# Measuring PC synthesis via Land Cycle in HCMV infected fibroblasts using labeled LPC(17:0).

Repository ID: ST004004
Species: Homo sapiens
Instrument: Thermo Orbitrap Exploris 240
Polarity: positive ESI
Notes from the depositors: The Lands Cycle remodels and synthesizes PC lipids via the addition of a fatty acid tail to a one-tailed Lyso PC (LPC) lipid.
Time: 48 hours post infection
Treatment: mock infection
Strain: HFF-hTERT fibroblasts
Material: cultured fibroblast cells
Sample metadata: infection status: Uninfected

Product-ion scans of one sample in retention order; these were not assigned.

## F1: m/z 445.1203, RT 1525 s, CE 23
# Intense, > 30 %
54.5186; 65.1936; 66.8241; 83.8887; 133.4639; 137.4094; 184.4827; 273.8857; 359.0274

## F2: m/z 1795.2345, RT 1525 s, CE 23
# Intense, > 30 %
202.0887; 230.5153; 322.0770; 420.9925; 512.3909; 555.1895; 654.7188; 799.6625

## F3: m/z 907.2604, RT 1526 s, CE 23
# Intense, > 30 %
158.8365; 366.9315; 368.3063

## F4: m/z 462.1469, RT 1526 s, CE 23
# Intense, > 30 %
53.9002; 79.0133; 228.9364; 289.1718; 350.3960

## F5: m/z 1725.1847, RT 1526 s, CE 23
# Intense, > 30 %
191.1866; 361.9603; 383.8318; 414.6133; 432.1277; 435.3663; 630.9990; 1249.2795; 1605.0460

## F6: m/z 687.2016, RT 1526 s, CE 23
# Intense, > 30 %
361.0254; 430.0891; 431.0863; 432.0877
# Moderate, 5–30 %
80.9480; 113.9144; 159.8162; 190.8362; 265.8571; 299.2396; 356.0680; 358.0670; 360.0291; 429.0877; 656.0974

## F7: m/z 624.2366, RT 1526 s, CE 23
# Intense, > 30 %
88.1248; 99.8699; 108.8904; 134.0353; 155.9735; 351.4226; 354.1213; 380.9879

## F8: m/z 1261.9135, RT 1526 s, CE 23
# Intense, > 30 %
310.0967; 326.1490; 427.9050; 523.2239; 617.9597; 844.6506; 860.9165; 918.1165; 1080.1426

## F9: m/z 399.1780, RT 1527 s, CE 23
# Intense, > 30 %
399.1777
# Faint, ≤ 5 %
65.0158; 142.1549; 202.0657; 291.7946

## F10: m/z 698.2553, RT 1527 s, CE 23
# Intense, > 30 %
80.9478; 88.9784; 123.1334; 145.1771; 148.9092; 204.2535; 209.1345; 221.0847; 238.0618; 239.0945; 295.1040; 369.1226; 505.6907; 642.7596

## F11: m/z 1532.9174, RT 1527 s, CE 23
# Intense, > 30 %
152.5639; 162.4648; 217.9088; 284.3557; 462.7583; 1072.9644; 1429.2582

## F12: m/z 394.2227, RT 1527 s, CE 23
# Intense, > 30 %
69.9598; 71.0126; 134.1181; 178.2260; 196.0000; 201.0738; 348.3936; 351.9017

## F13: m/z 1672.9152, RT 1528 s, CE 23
# Intense, > 30 %
150.3032; 161.0972; 170.1698; 179.5106; 396.3115; 503.1069; 603.5272; 722.3741; 722.4517; 868.2116

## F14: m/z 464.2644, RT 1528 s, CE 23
# Intense, > 30 %
50.8522; 51.4115; 51.4700; 51.8912; 61.1921; 68.8598; 73.4663; 95.9340; 96.3027; 102.5950; 106.0321; 130.9796; 155.2323; 155.6291; 226.6763

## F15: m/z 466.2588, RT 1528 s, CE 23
# Intense, > 30 %
124.9060; 341.2624; 343.2089; 425.8895; 426.2315

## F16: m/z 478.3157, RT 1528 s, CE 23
# Intense, > 30 %
50.9540; 123.8642; 212.9919; 254.2484

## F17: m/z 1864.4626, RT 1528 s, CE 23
# Intense, > 30 %
154.3089; 186.0477; 197.7076; 238.6984; 265.3228; 340.9474; 431.0358; 745.9123; 1384.6534; 1384.8719

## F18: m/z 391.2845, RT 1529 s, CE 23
# Intense, > 30 %
55.0569; 65.9188; 194.8413; 239.2292; 382.0365

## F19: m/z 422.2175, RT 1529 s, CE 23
# Intense, > 30 %
51.5283; 53.3694; 53.4530; 57.3306; 60.8312; 80.2177; 80.7087; 88.8225; 111.5923; 116.3271; 116.4431; 119.5108; 128.9853; 150.2423; 202.0656; 258.6871; 343.0828

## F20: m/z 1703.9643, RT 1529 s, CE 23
# Intense, > 30 %
163.8622; 456.2149; 1113.1123

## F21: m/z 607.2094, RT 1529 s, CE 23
# Intense, > 30 %
64.9773; 121.8625; 174.9059; 239.2253; 248.1996; 343.3688; 397.9172; 560.7776

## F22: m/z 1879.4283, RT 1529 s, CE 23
# Intense, > 30 %
175.5798; 240.2085; 326.3610; 1214.1699; 1284.9709; 1788.7452

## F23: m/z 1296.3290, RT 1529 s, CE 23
# Intense, > 30 %
141.1453; 197.1189; 228.9383; 847.1873

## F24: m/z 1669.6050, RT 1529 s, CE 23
# Intense, > 30 %
156.6048; 164.4176; 173.9630; 206.5827; 242.3799; 248.6849; 264.6059; 356.4778; 668.7796; 674.2855; 1391.4612; 1509.2554

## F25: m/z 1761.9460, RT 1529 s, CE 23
# Intense, > 30 %
509.5084; 557.1591; 1355.0366

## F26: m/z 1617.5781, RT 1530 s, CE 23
# Intense, > 30 %
234.0468; 308.5761; 479.9319; 545.3406; 998.3093; 1124.3113

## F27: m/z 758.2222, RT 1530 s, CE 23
# Intense, > 30 %
281.0511; 299.0618; 355.0699; 359.0280; 415.0359; 429.0891; 503.1067
# Moderate, 5–30 %
82.9452; 91.0578; 138.8305; 149.0450; 161.0542; 167.0559; 221.0849; 225.0426; 231.2123; 239.0951; 295.1030; 333.8084; 341.0190; 369.1229; 475.0007; 478.0858; 559.7160; 758.2251

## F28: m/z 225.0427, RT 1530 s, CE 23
# Intense, > 30 %
63.0881; 121.1282; 225.0432
# Moderate, 5–30 %
103.0274

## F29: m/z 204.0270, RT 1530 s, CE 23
# Intense, > 30 %
204.0264
# Moderate, 5–30 %
72.0227; 82.0564; 128.9182

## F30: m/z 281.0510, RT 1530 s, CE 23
# Intense, > 30 %
62.4689; 65.1790; 65.3685; 85.7968; 106.2293; 112.5965; 118.2450; 122.5267; 164.0964; 165.3482; 170.5386; 173.6574; 187.1435; 271.3449; 281.0517

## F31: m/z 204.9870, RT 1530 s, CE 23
# Intense, > 30 %
204.9870
# Moderate, 5–30 %
88.9781; 128.1547; 162.1303

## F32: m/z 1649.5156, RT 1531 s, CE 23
# Intense, > 30 %
164.6901; 216.8063; 225.0963; 268.7257; 285.8616; 324.4610; 364.3403; 385.2298; 476.0401; 483.9821; 556.7864; 883.4603; 1013.6498

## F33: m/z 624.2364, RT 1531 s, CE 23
# Intense, > 30 %
92.0342; 106.9544; 146.9500; 198.8971; 273.7363; 292.7932

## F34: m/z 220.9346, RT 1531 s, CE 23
# Intense, > 30 %
90.9766
# Moderate, 5–30 %
60.0862; 67.0161

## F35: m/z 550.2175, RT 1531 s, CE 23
# Intense, > 30 %
77.3927; 80.3763; 85.9484; 89.7778; 97.7226; 268.5251; 420.0012

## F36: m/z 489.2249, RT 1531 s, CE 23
# Intense, > 30 %
489.2257
# Moderate, 5–30 %
71.8843; 77.0700; 190.0899

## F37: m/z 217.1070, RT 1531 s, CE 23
# Intense, > 30 %
217.1067
# Moderate, 5–30 %
48.9476; 58.9048; 70.8895; 74.9823; 124.9432; 159.9470; 201.0017

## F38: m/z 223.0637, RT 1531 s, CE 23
# Intense, > 30 %
223.0635
# Moderate, 5–30 %
55.6568; 62.6425; 64.5770; 66.5934; 69.3855; 77.0494; 94.4795; 119.7823; 126.3519; 158.2709

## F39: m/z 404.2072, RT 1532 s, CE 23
# Intense, > 30 %
88.9781; 116.0850; 138.9060; 157.8172

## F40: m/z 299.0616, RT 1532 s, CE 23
# Intense, > 30 %
138.9612; 181.7906; 214.0605; 225.1273; 250.2079; 299.0624
